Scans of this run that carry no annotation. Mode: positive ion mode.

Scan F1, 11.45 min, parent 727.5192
mz <- c(148.0505, 158.9639, 171.1184, 184.8941, 224.9343, 226.9535, 252.8790, 274.1417, 283.1595, 317.9234, 328.9593, 362.9314, 376.3318, 419.2324, 435.2058, 443.3045, 443.4009, 457.8293, 459.9520, 482.2400, 488.7815, 490.8821, 493.1066, 498.9386, 514.8914, 524.8285, 524.8772, 659.3101, 663.4346, 685.4349, 686.4358, 687.4325, 723.4568, 724.6462, 725.4471, 725.6362)
intensity <- c(17, 34, 20, 24, 18, 46, 39, 19, 19, 19, 17, 17, 27, 20, 18, 20, 22, 24, 19, 19, 23, 23, 22, 21, 18, 21, 18, 18, 18, 100, 44, 22, 23, 18, 29, 28)

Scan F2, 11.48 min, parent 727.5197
mz <- c(54.9645, 158.9677, 178.1200, 197.9776, 218.9198, 226.9495, 242.9263, 243.1279, 265.9644, 285.0542, 308.1958, 313.1832, 317.2175, 320.8560, 329.2334, 385.0005, 425.1481, 430.9197, 454.8407, 460.9209, 466.8092, 516.9611, 531.8381, 590.8273, 592.8096, 657.4327, 679.4122, 685.4295, 686.4402, 688.4877, 689.5688, 698.4645, 725.1183, 725.4334, 725.5739, 725.6703)
intensity <- c(20, 22, 31, 25, 23, 39, 23, 31, 25, 22, 24, 22, 23, 35, 23, 23, 22, 28, 22, 27, 21, 25, 26, 22, 46, 23, 22, 100, 42, 25, 21, 26, 30, 39, 23, 22)

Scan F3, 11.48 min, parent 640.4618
mz <- c(108.0817, 122.0936, 158.9601, 162.0508, 200.9480, 201.0835, 226.9514, 228.9559, 265.9637, 282.3161, 283.1559, 283.2609, 284.2753, 300.9616, 304.1570, 309.1957, 344.2433, 392.1942, 420.9123, 438.2327, 462.5243, 489.4236, 508.9362, 569.3154, 570.2873, 574.3398, 575.8525, 595.2271, 608.3969, 628.9106, 634.5821, 635.8760, 637.4117, 637.8595, 638.4070, 638.5784)
intensity <- c(49, 48, 46, 41, 41, 57, 66, 45, 63, 41, 42, 63, 49, 45, 50, 42, 43, 42, 48, 42, 51, 47, 43, 57, 42, 44, 43, 43, 54, 42, 44, 44, 100, 53, 45, 42)

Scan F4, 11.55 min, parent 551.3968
mz <- c(123.0847, 158.9592, 166.0869, 177.1139, 183.0980, 199.0883, 209.0373, 226.9554, 266.1666, 276.1102, 303.1427, 313.3257, 335.0371, 339.1727, 345.0133, 358.9445, 362.9223, 401.9296, 402.9274, 415.6844, 451.3184, 456.1884, 469.1954, 481.2614, 482.2687, 482.5382, 484.9365, 492.5422, 504.2919, 506.5714, 515.8998, 520.3293, 548.3430, 548.4595, 549.3521)
intensity <- c(21, 16, 25, 19, 20, 18, 26, 21, 20, 20, 21, 21, 19, 18, 16, 16, 18, 21, 18, 18, 23, 20, 17, 100, 45, 24, 20, 22, 21, 17, 20, 23, 20, 16, 27)

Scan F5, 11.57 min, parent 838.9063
mz <- c(134.0174, 158.9611, 189.0914, 205.8849, 226.9495, 265.9642, 269.9523, 287.1427, 294.9366, 328.8598, 362.9257, 402.9350, 430.9109, 431.2685, 437.0564, 457.4391, 498.9062, 534.1458, 563.8558, 566.8840, 567.8845, 582.8082, 583.2838, 613.3558, 617.4954, 634.8771, 651.8593, 663.8815, 673.8840, 702.8605, 703.8558, 770.1916, 770.8456, 771.4871, 771.8547, 772.4878)
intensity <- c(8, 11, 8, 7, 100, 7, 6, 6, 12, 7, 27, 7, 28, 6, 7, 6, 11, 8, 6, 50, 9, 7, 6, 7, 7, 18, 6, 7, 9, 64, 10, 7, 22, 14, 9, 12)

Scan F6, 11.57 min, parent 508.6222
mz <- c(108.0795, 155.0375, 199.0952, 200.9554, 226.2509, 237.0559, 254.2846, 256.3139, 260.0891, 265.9525, 268.3038, 271.9830, 287.1461, 304.9784, 325.1609, 331.8761, 339.0337, 353.2486, 381.1895, 439.1436, 439.2639, 439.3140, 440.1485, 441.2971, 442.3108, 443.2933, 445.2898, 451.7753, 461.2986, 469.3302, 469.8856, 470.3257, 505.3125, 505.5104, 506.0856, 506.6990)
intensity <- c(43, 58, 69, 53, 47, 48, 40, 47, 40, 42, 56, 58, 49, 92, 42, 42, 44, 50, 93, 48, 42, 39, 40, 100, 72, 44, 50, 42, 44, 72, 44, 40, 74, 86, 51, 46)

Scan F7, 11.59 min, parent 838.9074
mz <- c(120.9858, 132.9899, 158.9634, 200.9417, 226.9518, 227.9558, 227.9816, 265.9647, 291.1935, 294.9545, 347.7881, 352.8942, 359.0435, 362.9339, 369.0815, 384.0003, 393.0879, 430.9099, 467.2076, 498.8988, 519.5594, 529.0270, 557.3976, 565.9757, 566.8925, 567.8883, 634.8723, 634.9459, 635.8738, 671.3688, 690.8159, 702.8686, 755.2078, 770.7897, 770.8518, 771.4797)
intensity <- c(8, 7, 15, 6, 100, 13, 6, 7, 6, 8, 6, 6, 8, 15, 7, 6, 7, 29, 7, 24, 6, 8, 7, 6, 24, 7, 13, 7, 6, 7, 6, 32, 6, 6, 14, 13)

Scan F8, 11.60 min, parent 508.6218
mz <- c(129.9873, 155.1766, 162.9380, 165.0120, 170.0885, 180.0793, 242.2870, 243.1209, 252.8814, 254.1392, 256.2594, 282.3185, 283.2688, 298.9041, 327.2135, 331.2029, 350.9047, 381.1902, 423.1223, 437.2316, 438.2563, 441.2985, 442.2990, 443.1728, 460.2105, 461.2996, 469.3255, 471.8123, 487.8165, 506.2971, 506.4672)
intensity <- c(49, 49, 33, 35, 34, 43, 42, 46, 39, 41, 33, 33, 33, 40, 52, 36, 35, 37, 33, 100, 43, 89, 39, 35, 34, 34, 76, 33, 45, 50, 34)

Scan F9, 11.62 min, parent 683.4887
mz <- c(129.9852, 146.0594, 150.1216, 155.0679, 160.0984, 217.0920, 219.1727, 226.9509, 235.1337, 243.9413, 257.0791, 271.0038, 305.1638, 320.8600, 337.1471, 346.9839, 362.9209, 386.9740, 412.0915, 430.9232, 463.2470, 535.0450, 596.3772, 597.3154, 613.3350, 614.3502, 615.1730, 619.3602, 635.9954, 639.3419, 660.9701, 679.4457, 680.4073, 680.9420, 681.3561, 681.4539)
intensity <- c(28, 28, 24, 32, 26, 30, 28, 100, 31, 31, 38, 31, 27, 32, 42, 30, 29, 30, 26, 26, 30, 43, 30, 29, 52, 23, 28, 28, 26, 32, 34, 26, 28, 31, 23, 20)

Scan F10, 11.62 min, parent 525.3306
mz <- c(158.9599, 184.8883, 191.0316, 203.9061, 253.8796, 254.2893, 259.0514, 270.9743, 272.1055, 284.2950, 286.7057, 298.3029, 318.8742, 320.8659, 355.2386, 371.1532, 388.8434, 439.1613, 447.9365, 455.3094, 458.9444, 461.0483, 483.3446, 492.2883, 492.5576, 515.0031, 521.5806, 522.5938, 522.7985, 523.3151, 523.5889)
intensity <- c(9, 7, 9, 10, 9, 9, 7, 10, 8, 8, 8, 8, 8, 7, 8, 8, 10, 9, 9, 25, 8, 11, 7, 11, 9, 8, 10, 100, 7, 8, 42)

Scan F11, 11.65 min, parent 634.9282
mz <- c(120.9972, 158.9622, 177.1124, 200.1000, 201.1654, 213.7980, 226.9521, 246.1937, 247.2095, 268.2566, 294.9422, 310.3481, 325.0552, 341.2119, 362.9290, 363.9249, 381.9303, 430.9160, 430.9861, 431.9193, 432.9201, 481.2704, 498.9009, 499.8974, 506.7156, 520.5839, 567.8920, 569.3109, 570.8405, 589.3389, 589.7350, 631.1007, 631.4463, 632.4340, 633.1030, 633.4275)
intensity <- c(8, 40, 9, 9, 8, 11, 100, 9, 8, 10, 15, 8, 8, 9, 100, 11, 8, 32, 9, 25, 12, 8, 14, 9, 9, 8, 9, 16, 8, 8, 10, 12, 8, 11, 18, 10)

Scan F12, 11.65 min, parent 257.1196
mz <- c(148.9865, 197.0773, 218.0405, 225.1014, 255.0927, 255.1277, 255.1595)
intensity <- c(100, 73, 79, 71, 88, 73, 71)

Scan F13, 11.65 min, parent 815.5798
mz <- c(149.0958, 150.1326, 158.9589, 214.1561, 219.9575, 226.9507, 227.9555, 232.9729, 270.9815, 275.1739, 291.1573, 337.1332, 337.6997, 340.9898, 362.9259, 401.9283, 408.0952, 430.9087, 454.1750, 455.3631, 456.8380, 480.2102, 490.1109, 494.5480, 498.8915, 508.9380, 540.8904, 597.0299, 616.5817, 637.0611, 683.4246, 700.8386, 729.3902, 732.8875, 813.5369, 813.6732)
intensity <- c(45, 48, 58, 48, 38, 100, 40, 39, 38, 40, 41, 81, 43, 43, 71, 46, 46, 92, 38, 39, 41, 42, 38, 37, 38, 47, 44, 36, 39, 53, 57, 36, 39, 37, 47, 41)

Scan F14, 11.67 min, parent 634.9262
mz <- c(90.9763, 100.0754, 135.1261, 158.9639, 169.1924, 200.9538, 226.9525, 227.9510, 232.0960, 265.9609, 294.9359, 362.9268, 363.9254, 401.9320, 403.9534, 407.1792, 411.3697, 430.9141, 431.9178, 440.9447, 447.2597, 462.9183, 479.2426, 497.8324, 498.9015, 554.8097, 566.9109, 569.3043, 570.8500, 589.5466, 631.4169, 632.1125, 632.8293, 633.0995, 633.3785, 633.4134)
intensity <- c(8, 8, 10, 67, 8, 8, 100, 13, 8, 8, 8, 76, 8, 8, 8, 7, 7, 68, 14, 8, 8, 7, 8, 7, 38, 11, 13, 10, 9, 8, 8, 10, 12, 18, 12, 11)

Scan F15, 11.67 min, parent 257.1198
mz <- c(53.0475, 177.0727, 189.0871, 190.9715, 205.1558, 225.0746, 230.9243, 232.1051, 239.1497)
intensity <- c(85, 75, 89, 96, 89, 71, 100, 71, 69)

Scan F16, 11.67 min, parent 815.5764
mz <- c(150.1302, 158.9658, 165.0101, 185.0700, 200.9532, 206.0860, 226.9479, 230.1086, 311.9345, 323.0815, 343.2327, 355.0819, 368.0898, 382.2025, 412.9694, 420.8840, 430.9112, 442.3120, 447.8996, 469.9359, 473.2025, 502.7816, 507.1411, 542.9423, 610.9329, 648.9080, 649.8917, 650.8356, 678.8992, 693.0169, 719.8505, 741.8730, 745.4598, 747.4060, 772.4731, 813.4738)
intensity <- c(25, 34, 25, 24, 22, 22, 100, 23, 21, 22, 32, 25, 22, 23, 25, 23, 45, 21, 25, 25, 27, 27, 23, 26, 21, 25, 30, 27, 25, 24, 24, 31, 23, 25, 25, 32)

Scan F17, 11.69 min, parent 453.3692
mz <- c(181.9542, 187.0356, 188.0372, 209.0360, 245.1117, 252.8731, 255.9517, 264.1499, 289.1070, 318.1046, 318.2181, 318.8716, 320.8715, 326.0320, 329.1761, 372.1632, 375.2867, 385.3134, 386.1419, 394.2149, 413.2690, 419.7440, 431.2260, 449.1810, 450.2908, 451.2174, 451.2518, 451.3301)
intensity <- c(15, 100, 31, 14, 12, 13, 14, 12, 14, 19, 13, 15, 15, 14, 16, 12, 12, 14, 14, 16, 13, 13, 17, 14, 32, 47, 28, 16)

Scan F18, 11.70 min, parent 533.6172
mz <- c(129.9888, 193.1556, 199.0938, 208.0992, 226.9500, 254.2832, 265.9641, 268.2926, 282.3131, 284.2931, 285.8076, 297.3217, 300.0625, 316.7893, 335.1416, 336.0894, 352.3538, 355.9001, 362.0527, 363.1634, 366.1190, 398.3604, 453.8022, 455.3168, 463.2826, 464.2854, 465.7872, 469.8629, 469.9190, 493.7257, 507.7825, 530.2935, 530.8160, 531.3457, 531.5309, 531.8617)
intensity <- c(43, 25, 44, 30, 100, 30, 66, 26, 24, 41, 24, 25, 29, 27, 24, 27, 23, 27, 23, 30, 25, 39, 24, 32, 24, 31, 33, 28, 36, 25, 24, 33, 29, 54, 27, 29)

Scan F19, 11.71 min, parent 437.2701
mz <- c(142.9334, 149.0178, 180.1732, 180.9808, 184.8858, 196.7726, 219.0580, 259.0740, 272.2075, 277.1078, 301.1728, 303.2032, 320.8570, 349.0778, 353.1044, 382.0970, 395.1273, 399.2038, 399.2774, 430.9148, 434.2971, 435.2189, 435.2873, 435.3753, 435.6577)
intensity <- c(53, 52, 48, 59, 48, 45, 57, 46, 43, 56, 62, 42, 28, 42, 49, 59, 53, 52, 44, 57, 100, 90, 40, 63, 46)

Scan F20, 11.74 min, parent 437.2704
mz <- c(165.0124, 216.9162, 226.9587, 242.1946, 249.0771, 252.8710, 253.1288, 253.8809, 286.0929, 300.9673, 316.1796, 317.2136, 320.8784, 344.2429, 357.1465, 371.1556, 411.1631, 424.2659, 434.1926, 434.2216, 435.2132, 435.3128)
intensity <- c(44, 37, 100, 35, 60, 37, 38, 55, 39, 35, 42, 48, 36, 38, 41, 37, 50, 37, 37, 55, 48, 39)

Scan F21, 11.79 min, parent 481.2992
mz <- c(145.0177, 158.9601, 226.9497, 232.1321, 274.3424, 280.9635, 331.1677, 340.2198, 343.1432, 362.9191, 375.1935, 406.0753, 411.1070, 441.2982, 442.2981, 466.3920, 479.2072, 479.2733, 479.4164)
intensity <- c(46, 35, 71, 47, 33, 33, 37, 35, 37, 40, 33, 44, 31, 100, 28, 33, 36, 72, 34)

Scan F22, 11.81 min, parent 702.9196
mz <- c(158.9654, 164.1471, 172.0042, 189.0813, 197.9742, 212.9693, 226.9504, 227.9547, 294.9331, 299.0218, 329.0562, 362.9246, 363.9269, 430.9125, 430.9813, 431.9204, 432.9581, 469.9244, 498.8977, 501.1135, 515.2473, 537.2845, 566.8896, 567.9027, 568.8809, 610.9462, 619.3160, 633.3740, 634.8636, 639.4238, 692.5497, 699.0040, 699.4079, 699.5791, 699.6233, 701.3952)
intensity <- c(28, 9, 7, 8, 8, 7, 90, 10, 30, 10, 9, 51, 17, 100, 8, 17, 8, 7, 52, 8, 8, 9, 16, 11, 8, 8, 8, 7, 23, 8, 9, 19, 12, 10, 9, 14)

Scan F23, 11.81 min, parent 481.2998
mz <- c(169.0809, 228.2647, 270.3100, 275.9364, 305.9987, 315.1498, 317.0896, 348.9848, 357.1278, 395.1232, 411.2399, 413.2559, 441.2976, 442.3018, 478.2193, 478.2854, 479.2585, 479.3308)
intensity <- c(31, 43, 40, 31, 38, 36, 47, 42, 38, 34, 40, 31, 100, 100, 38, 56, 58, 37)

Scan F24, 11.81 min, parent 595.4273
mz <- c(120.9904, 159.9698, 226.9486, 265.1722, 268.2985, 283.2695, 284.2952, 284.3220, 289.9088, 294.9310, 305.1083, 313.0033, 362.9222, 388.8483, 393.8980, 420.8833, 425.1641, 430.9150, 456.8222, 461.0358, 470.2803, 492.5512, 496.5760, 508.9388, 513.2212, 515.3241, 525.2091, 525.2858, 526.1078, 526.2675, 529.2983, 538.5972, 558.5527, 578.7108, 593.4272, 593.9213)
intensity <- c(30, 26, 100, 23, 24, 22, 26, 25, 24, 22, 25, 27, 31, 23, 22, 23, 25, 22, 30, 23, 32, 22, 31, 22, 24, 23, 23, 64, 25, 28, 22, 39, 26, 25, 35, 25)

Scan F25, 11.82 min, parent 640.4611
mz <- c(108.0788, 133.0867, 173.0758, 175.0342, 196.9317, 197.9690, 214.1528, 226.9538, 232.9725, 235.9064, 246.1059, 259.1156, 283.2561, 284.1677, 287.1777, 311.9305, 371.1956, 401.9348, 438.9198, 439.2617, 469.9179, 478.3275, 507.2569, 508.9882, 516.9288, 535.2985, 569.3124, 570.3206, 572.3857, 582.8780, 587.1710, 592.6418, 598.3986, 636.4475, 636.9056, 637.3929)
intensity <- c(83, 98, 60, 63, 59, 76, 73, 59, 60, 75, 59, 71, 100, 95, 68, 83, 63, 63, 76, 60, 68, 71, 75, 75, 78, 63, 79, 94, 65, 62, 60, 70, 73, 71, 68, 65)

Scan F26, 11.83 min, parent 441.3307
mz <- c(153.0281, 203.1286, 217.1069, 226.9439, 236.9866, 242.9367, 245.0988, 265.9506, 271.1450, 275.1141, 276.1118, 287.3228, 300.1550, 301.2178, 325.0620, 336.2675, 351.2002, 357.1392, 371.1733, 371.2292, 385.2384, 399.2271, 401.2739, 403.0855, 406.2277, 438.2449, 438.5039, 439.2421, 439.3302, 439.5064)
intensity <- c(17, 18, 23, 18, 18, 26, 17, 17, 20, 25, 18, 21, 24, 22, 20, 19, 18, 22, 17, 18, 20, 19, 17, 18, 26, 49, 55, 73, 20, 100)

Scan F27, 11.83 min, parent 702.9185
mz <- c(127.0753, 129.9899, 134.9965, 158.9644, 184.8831, 197.9803, 214.2140, 226.9498, 227.9585, 257.1017, 265.9605, 361.1893, 362.9269, 363.9172, 385.1877, 397.9922, 402.0834, 409.1767, 419.7494, 430.9130, 431.9262, 432.9112, 477.0535, 498.9023, 532.2325, 537.9169, 555.7609, 566.8880, 567.9056, 591.4026, 618.3560, 634.8721, 698.9829, 699.5373, 700.4125, 701.3875)
intensity <- c(5, 8, 7, 30, 6, 7, 6, 100, 6, 7, 7, 6, 28, 6, 7, 6, 6, 6, 6, 83, 8, 6, 6, 23, 6, 6, 7, 24, 6, 7, 6, 8, 7, 6, 8, 20)

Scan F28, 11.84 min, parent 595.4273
mz <- c(155.0719, 158.9656, 173.0785, 184.8869, 199.0990, 226.9534, 229.1465, 252.0601, 255.2291, 270.3166, 300.2929, 303.1375, 311.2914, 333.9617, 353.0634, 357.0038, 362.9283, 373.1842, 379.9142, 389.8450, 430.9195, 458.9619, 483.5336, 493.5471, 494.5669, 525.2859, 525.3416, 526.2911, 557.4650, 558.5621, 587.4221, 592.3875, 592.6523, 593.2847, 593.3508, 593.4949)
intensity <- c(38, 32, 38, 29, 43, 80, 41, 31, 27, 34, 28, 27, 32, 27, 29, 30, 100, 28, 29, 29, 30, 31, 27, 31, 33, 54, 37, 73, 29, 29, 28, 30, 42, 44, 29, 27)

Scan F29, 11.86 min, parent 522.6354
mz <- c(135.0221, 158.9603, 184.9753, 214.2143, 226.9502, 240.2728, 252.8760, 253.0629, 270.2811, 282.2762, 320.8628, 330.8640, 347.2924, 359.1920, 374.4351, 390.2188, 425.3824, 438.4955, 455.2698, 455.3123, 457.2748, 464.3023, 485.2904, 485.7859, 499.2853, 500.9986, 501.5421, 519.4754, 519.5652, 519.6056, 520.2852, 520.5710)
intensity <- c(32, 26, 32, 37, 54, 29, 31, 29, 26, 29, 40, 39, 29, 28, 32, 27, 26, 32, 46, 26, 28, 33, 37, 35, 33, 26, 31, 42, 25, 59, 42, 100)

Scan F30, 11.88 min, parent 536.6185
mz <- c(103.0979, 122.1009, 129.9869, 133.0871, 197.9782, 226.9514, 227.9590, 230.9308, 231.0851, 254.2867, 265.9635, 278.2228, 282.3135, 283.1868, 284.2953, 289.7913, 290.8015, 296.3040, 298.3523, 301.8130, 326.2085, 333.9556, 336.9294, 340.2245, 351.2050, 361.1262, 362.9333, 401.9364, 469.3261, 472.7795, 500.2338, 521.7738, 532.8679, 533.3708, 533.5755, 534.5749)
intensity <- c(28, 30, 33, 24, 26, 72, 27, 29, 26, 45, 100, 30, 28, 25, 93, 27, 32, 35, 27, 27, 31, 27, 46, 25, 33, 38, 28, 25, 36, 25, 26, 27, 25, 49, 56, 85)

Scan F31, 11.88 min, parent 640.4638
mz <- c(116.0521, 158.9731, 197.9698, 199.0912, 200.9486, 226.9490, 228.9545, 246.0975, 265.9510, 268.9713, 273.1117, 283.2632, 287.1484, 301.2326, 368.3769, 375.0213, 401.2194, 401.9358, 430.9190, 441.2925, 447.9132, 450.2450, 504.9802, 507.1288, 520.5836, 569.3166, 570.3173, 571.3362, 586.0503, 596.8950, 597.4736, 597.5175, 637.3348, 637.4066, 638.5486, 638.6957)
intensity <- c(59, 46, 47, 67, 48, 76, 59, 46, 54, 52, 55, 96, 100, 53, 65, 60, 47, 48, 49, 48, 46, 61, 48, 55, 47, 87, 76, 67, 65, 57, 46, 45, 53, 65, 45, 53)

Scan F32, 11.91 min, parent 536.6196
mz <- c(129.9892, 132.9837, 191.8746, 217.8115, 226.9566, 265.9591, 268.2990, 268.9578, 270.3171, 270.9718, 279.0494, 282.3197, 284.2946, 284.3293, 284.8261, 285.2864, 294.9282, 300.7453, 326.3445, 331.9726, 332.1647, 401.9165, 401.9457, 436.4896, 467.3129, 469.3367, 470.2985, 489.3097, 489.7963, 494.5283, 517.5681, 520.1425, 533.3765, 533.5779, 534.5814, 534.8348)
intensity <- c(61, 35, 33, 36, 38, 56, 50, 33, 41, 34, 46, 80, 37, 37, 40, 35, 34, 33, 38, 33, 41, 36, 76, 36, 43, 43, 37, 37, 43, 34, 35, 41, 40, 59, 100, 48)

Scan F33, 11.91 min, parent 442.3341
mz <- c(172.1194, 172.9767, 184.8888, 221.0065, 242.9265, 246.0659, 259.0745, 266.9807, 270.9816, 273.0919, 275.1146, 290.0889, 298.2109, 304.9625, 309.1646, 315.1484, 365.3160, 373.2387, 406.7117, 435.2059, 439.2397, 439.3372, 439.5175, 440.2570)
intensity <- c(82, 61, 74, 57, 79, 74, 100, 64, 62, 62, 62, 62, 61, 82, 80, 85, 84, 62, 64, 62, 43, 70, 56, 56)

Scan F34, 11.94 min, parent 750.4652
mz <- c(122.0960, 150.1274, 158.9603, 163.1136, 226.9489, 240.2846, 242.9222, 248.2079, 295.0299, 318.0575, 352.8911, 362.9268, 396.4293, 401.9394, 523.2042, 569.3665, 580.2912, 582.2629, 604.4661, 651.1845, 655.3395, 683.4200, 683.4572, 684.4405, 693.3474, 697.3647, 709.2855, 709.3810, 710.3793, 711.3770, 712.3777, 713.3807, 746.5941, 746.8458, 747.8448, 748.8195)
intensity <- c(5, 5, 6, 6, 11, 6, 5, 5, 5, 5, 5, 9, 5, 5, 5, 5, 4, 5, 5, 5, 7, 9, 4, 6, 7, 4, 5, 100, 65, 55, 17, 5, 6, 22, 10, 9)

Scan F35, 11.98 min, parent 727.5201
mz <- c(90.9743, 172.1164, 184.8855, 184.9155, 216.9250, 217.0745, 226.9519, 243.9412, 253.8734, 254.8731, 255.1559, 258.1459, 298.9323, 301.2176, 303.9416, 322.7591, 329.0706, 333.1657, 333.9652, 362.9276, 372.1738, 422.8885, 469.9178, 510.9293, 524.8275, 585.9276, 593.3055, 634.1454, 684.3372, 685.4352, 686.4409, 699.5316, 723.5431, 725.4222, 725.5297, 725.7070)
intensity <- c(40, 53, 42, 38, 40, 46, 81, 38, 45, 41, 45, 65, 38, 41, 40, 44, 46, 48, 40, 82, 40, 78, 48, 44, 100, 39, 39, 40, 47, 96, 76, 45, 42, 79, 47, 42)

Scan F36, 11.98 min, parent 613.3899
mz <- c(148.0695, 158.9666, 163.1162, 226.9522, 227.9701, 243.9319, 255.2226, 270.9780, 271.9744, 282.3187, 283.2627, 283.3197, 299.2110, 301.8983, 319.1480, 322.0838, 327.9850, 355.0700, 356.0681, 362.9219, 379.9040, 415.0376, 415.2687, 467.2731, 491.2075, 492.5491, 508.3823, 536.5652, 565.4232, 568.8730, 579.3619, 610.3488, 610.4103, 610.6525, 611.3093, 611.3763)
intensity <- c(55, 64, 80, 60, 58, 60, 54, 51, 47, 54, 47, 58, 46, 54, 53, 54, 66, 54, 61, 50, 47, 60, 54, 51, 58, 54, 59, 54, 54, 56, 46, 55, 51, 96, 96, 100)

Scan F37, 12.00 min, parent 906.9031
mz <- c(197.9741, 226.9506, 239.0985, 265.9604, 283.2654, 294.9405, 300.9682, 303.1331, 308.0620, 311.2975, 315.1677, 362.9289, 365.0709, 397.1102, 409.8841, 430.9151, 431.9265, 469.9220, 471.1986, 494.5628, 494.6742, 498.9028, 537.9040, 566.8809, 582.7708, 586.2729, 634.8810, 702.8608, 704.8817, 741.8915, 770.8515, 838.8440, 839.4842, 840.4823, 903.5641, 904.5677)
intensity <- c(7, 100, 9, 9, 7, 8, 7, 7, 9, 7, 8, 28, 7, 7, 7, 15, 7, 9, 8, 12, 8, 14, 7, 9, 8, 8, 11, 7, 12, 8, 11, 17, 8, 12, 20, 12)

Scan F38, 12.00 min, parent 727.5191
mz <- c(119.0895, 120.0857, 147.1119, 158.9605, 171.0291, 199.1096, 213.1110, 226.9544, 245.1915, 252.8748, 315.1712, 320.8593, 329.0733, 344.2051, 347.1685, 364.9264, 379.4013, 420.8944, 430.9057, 446.8749, 453.8508, 453.8817, 459.9030, 469.9727, 489.3646, 524.8201, 546.9241, 593.8954, 657.3517, 658.3633, 681.4573, 682.4668, 685.4364, 686.4366, 724.5156, 725.9142)
intensity <- c(71, 31, 41, 50, 26, 27, 36, 52, 33, 39, 29, 61, 33, 25, 26, 28, 31, 39, 56, 32, 25, 35, 27, 31, 26, 26, 35, 29, 25, 50, 33, 50, 100, 66, 50, 66)

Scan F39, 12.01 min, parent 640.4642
mz <- c(108.0797, 122.1010, 158.9690, 160.9678, 163.1005, 165.0092, 167.0091, 197.9810, 199.0911, 200.9557, 226.9549, 256.2370, 258.2924, 265.9647, 271.1504, 273.1892, 283.2720, 288.1455, 294.9302, 362.9287, 364.9264, 368.9514, 379.9092, 413.2912, 425.3025, 440.9386, 451.2983, 469.9191, 509.2248, 553.2944, 569.3115, 573.8323, 637.3857, 637.4376, 638.4031, 638.7319)
intensity <- c(100, 52, 56, 45, 57, 49, 47, 39, 41, 40, 42, 54, 61, 88, 45, 41, 55, 45, 48, 40, 49, 47, 48, 42, 46, 41, 40, 48, 42, 40, 87, 42, 91, 70, 48, 52)

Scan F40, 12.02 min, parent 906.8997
mz <- c(158.9702, 197.9768, 226.9503, 228.2729, 229.1486, 239.0855, 243.9373, 265.9572, 282.0742, 286.8733, 294.9433, 320.8769, 329.2392, 360.0278, 362.9250, 430.9107, 432.9235, 437.1900, 488.8933, 494.5663, 498.8991, 511.3955, 517.3072, 521.2293, 566.8906, 634.8796, 635.8843, 702.8644, 759.9444, 770.8322, 771.8334, 838.8449, 844.8216, 882.7915, 903.5674, 904.5660)
intensity <- c(11, 6, 100, 8, 7, 6, 7, 10, 8, 6, 10, 7, 9, 7, 16, 28, 6, 7, 8, 15, 8, 7, 8, 7, 21, 26, 6, 12, 6, 19, 6, 11, 7, 7, 24, 16)

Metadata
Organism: Cyanobacteria
Mass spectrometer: maXis
Preparation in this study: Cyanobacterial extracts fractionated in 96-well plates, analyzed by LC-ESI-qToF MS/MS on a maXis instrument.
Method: LC-ESI-qToF MS/MS, maXis
Study: Cyanobacteria
